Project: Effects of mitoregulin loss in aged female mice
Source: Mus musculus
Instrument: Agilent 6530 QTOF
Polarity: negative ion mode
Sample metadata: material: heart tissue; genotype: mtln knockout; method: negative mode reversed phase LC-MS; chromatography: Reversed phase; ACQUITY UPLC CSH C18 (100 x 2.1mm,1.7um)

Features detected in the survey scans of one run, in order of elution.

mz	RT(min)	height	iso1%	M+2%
235.6	6.76	2.7e2	-	-
694.5	6.77	4.5e2	-	-
969.6	6.77	4.1e2	-	-
919.5	6.83	3.6e2	-	-
1602.1	6.87	3.3e2	140	-
908.6	6.88	5.0e2	-	-
869.6	6.88	4.0e2	-	-
793.5	6.88	3.9e2	-	-
797.5	6.89	4.9e2	-	-
769.5	6.89	4.4e2	-	-
311.2	6.89	4.0e2	-	-
866.5	6.89	4.0e2	-	-
817.5	6.89	4.0e2	-	-
893.6	6.89	3.6e2	-	-
491.4	6.89	3.4e2	-	-
325.2	6.89	3.4e2	-	-
819.5	6.90	4.6e2	78	-
113.0	6.90	4.4e2	-	-
833.5	6.90	2.9e2	-	-
643.3	6.93	4.0e2	-	-
875.6	6.93	3.4e2	-	-
631.3	6.94	4.3e2	-	-
569.3	6.94	3.8e2	-	-
443.2	6.95	5.3e2	-	-
1616.1	6.96	3.3e2	98	-
894.6	6.97	4.7e2	-	-
832.6	7.06	4.2e2	-	-
1660.1	7.07	4.6e2	85	-
1642.1	7.09	5.2e2	88	-
1584.1	7.09	4.9e2	104	-
1624.1	7.13	4.8e2	83	-
908.6	7.13	4.5e2	-	-
870.5	7.16	3.9e2	-	-
1618.1	7.19	4.6e2	99	-
1622.1	7.19	3.9e2	94	-
1574.1	7.20	3.3e2	-	-
688.5	7.21	3.3e2	-	-
708.5	7.22	3.9e2	-	-
896.6	7.22	3.5e2	-	-
1528.0	7.22	3.1e2	107	-
